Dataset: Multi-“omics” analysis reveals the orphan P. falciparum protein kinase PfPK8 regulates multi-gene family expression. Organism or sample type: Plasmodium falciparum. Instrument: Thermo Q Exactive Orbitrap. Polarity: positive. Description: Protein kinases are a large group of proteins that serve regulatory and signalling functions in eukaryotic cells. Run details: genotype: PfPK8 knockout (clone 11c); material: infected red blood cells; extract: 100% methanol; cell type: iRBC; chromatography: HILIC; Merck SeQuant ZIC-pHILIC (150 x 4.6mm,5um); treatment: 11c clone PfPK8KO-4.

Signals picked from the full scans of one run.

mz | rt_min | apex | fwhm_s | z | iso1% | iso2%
652.412 | 4.30 | 1.4e6 | 6 | - | - | -
619.094 | 4.30 | 1.3e6 | 10 | - | - | -
658.315 | 4.32 | 2.7e6 | 6 | - | - | -
671.923 | 4.32 | 2.0e6 | 5 | - | - | -
661.417 | 4.32 | 2.0e6 | 4 | - | - | -
646.632 | 4.32 | 2.0e6 | 12 | - | - | -
649.710 | 4.33 | 3.2e6 | 10 | - | - | -
670.979 | 4.33 | 3.0e6 | 7 | - | - | -
680.652 | 4.33 | 3.0e6 | 12 | - | - | -
656.415 | 4.33 | 2.6e6 | 13 | - | - | -
623.296 | 4.33 | 2.3e6 | 7 | - | - | -
614.489 | 4.33 | 1.5e6 | 9 | - | - | -
87.511 | 4.33 | 1.3e6 | 15 | - | - | -
636.505 | 4.35 | 3.8e6 | 14 | - | - | -
627.697 | 4.35 | 3.8e6 | 6 | - | - | -
641.007 | 4.35 | 3.2e6 | 9 | - | - | -
651.522 | 4.35 | 3.0e6 | 14 | - | - | -
651.636 | 4.35 | 2.4e6 | 4 | - | - | -
646.408 | 4.35 | 2.3e6 | 10 | - | - | -
667.321 | 4.35 | 2.3e6 | 19 | - | - | -
685.543 | 4.35 | 2.1e6 | 16 | - | - | -
663.119 | 4.35 | 2.0e6 | 16 | - | - | -
649.611 | 4.35 | 2.0e6 | 10 | - | - | -
757.976 | 4.35 | 1.9e6 | 9 | - | - | -
676.427 | 4.35 | 1.9e6 | 10 | - | - | -
667.520 | 4.35 | 1.9e6 | 11 | - | - | -
705.223 | 4.35 | 1.8e6 | 9 | - | - | -
661.306 | 4.36 | 3.2e6 | 7 | - | - | -
667.421 | 4.36 | 3.0e6 | 21 | - | - | -
680.429 | 4.36 | 2.8e6 | 19 | 3 | 107 | -
649.510 | 4.36 | 2.8e6 | 9 | 2 | 49 | -
670.867 | 4.36 | 2.8e6 | 10 | - | - | -
645.109 | 4.36 | 2.7e6 | 7 | - | - | -
676.229 | 4.36 | 2.6e6 | 16 | - | - | -
623.396 | 4.36 | 2.6e6 | 15 | - | - | -
632.000 | 4.36 | 2.5e6 | 8 | - | - | -
618.992 | 4.36 | 2.4e6 | 6 | - | - | -
670.757 | 4.36 | 2.4e6 | 6 | - | - | -
665.866 | 4.36 | 1.9e6 | 17 | - | - | -
623.096 | 4.36 | 1.8e6 | 7 | 2 | 103 | -
641.406 | 4.36 | 1.7e6 | 9 | - | - | -
623.495 | 4.36 | 1.6e6 | 18 | - | - | -
640.706 | 4.36 | 1.5e6 | 7 | - | - | -
626.841 | 4.36 | 1.5e6 | 10 | - | - | -
646.297 | 4.36 | 1.5e6 | 14 | - | - | -
690.323 | 4.36 | 1.4e6 | 9 | 3 | 162 | -
695.660 | 4.36 | 1.4e6 | 5 | - | - | -
636.404 | 4.38 | 3.5e6 | 6 | 2 | 63 | -
631.844 | 4.38 | 3.1e6 | 6 | - | - | -
675.759 | 4.38 | 2.9e6 | 15 | - | - | -
690.436 | 4.38 | 2.5e6 | 13 | - | - | -
636.306 | 4.38 | 2.3e6 | 9 | - | - | -
685.130 | 4.38 | 2.1e6 | 8 | - | - | -
675.978 | 4.38 | 2.0e6 | 14 | - | - | -
676.325 | 4.38 | 1.9e6 | 11 | - | - | -
685.654 | 4.38 | 1.8e6 | 21 | 3 | 69 | -
689.233 | 4.38 | 1.8e6 | 3 | - | - | -
690.552 | 4.38 | 1.7e6 | 20 | - | - | -
641.631 | 4.38 | 1.6e6 | 8 | - | - | -
715.003 | 4.38 | 1.5e6 | 10 | - | - | -
654.213 | 4.39 | 2.9e6 | 12 | - | - | -
656.081 | 4.39 | 2.9e6 | 9 | - | - | -
632.101 | 4.39 | 2.7e6 | 16 | - | - | -
654.313 | 4.39 | 2.5e6 | 8 | - | - | -
661.197 | 4.39 | 2.4e6 | 15 | - | - | -
667.220 | 4.39 | 2.3e6 | 9 | 2 | 45 | -
627.898 | 4.39 | 2.0e6 | 13 | - | - | -
661.083 | 4.39 | 1.9e6 | 13 | - | - | -
685.433 | 4.39 | 1.7e6 | 10 | 3 | 120 | -
651.746 | 4.39 | 1.6e6 | 8 | - | - | -
703.574 | 4.41 | 6.6e6 | 68 | 1 | 50 | -
645.308 | 4.41 | 3.1e6 | 13 | - | - | -
649.911 | 4.41 | 2.9e6 | 4 | - | - | -
645.408 | 4.41 | 2.8e6 | 7 | - | - | -
671.526 | 4.41 | 2.5e6 | 7 | - | - | -
656.305 | 4.41 | 2.2e6 | 13 | - | - | -
675.543 | 4.41 | 2.0e6 | 12 | 3 | 151 | -
653.913 | 4.41 | 1.7e6 | 6 | - | - | -
705.333 | 4.41 | 1.7e6 | 13 | - | - | -
660.973 | 4.41 | 1.7e6 | 14 | - | - | -
640.318 | 4.41 | 1.6e6 | 7 | - | - | -
641.517 | 4.41 | 1.6e6 | 13 | - | - | -
700.330 | 4.41 | 1.6e6 | 6 | - | - | -
680.876 | 4.43 | 2.8e6 | 5 | - | - | -
671.090 | 4.43 | 2.8e6 | 5 | - | - | -
654.013 | 4.43 | 2.8e6 | 12 | - | - | -
641.106 | 4.43 | 2.0e6 | 16 | - | - | -
719.786 | 4.43 | 1.6e6 | 7 | - | - | -
631.899 | 4.43 | 1.5e6 | 19 | - | - | -
640.406 | 4.43 | 1.4e6 | 11 | - | - | -
671.723 | 4.44 | 3.5e6 | 10 | - | - | -
640.906 | 4.44 | 2.9e6 | 20 | - | - | -
666.086 | 4.44 | 2.5e6 | 18 | - | - | -
627.799 | 4.44 | 2.1e6 | 10 | - | - | -
667.123 | 4.44 | 1.8e6 | 8 | 2 | 85 | -
656.192 | 4.44 | 1.8e6 | 19 | - | - | -
695.326 | 4.44 | 1.6e6 | 7 | - | - | -
700.220 | 4.44 | 1.4e6 | 11 | - | - | -
700.107 | 4.44 | 1.3e6 | 6 | - | - | -
665.977 | 4.46 | 2.9e6 | 9 | - | - | -
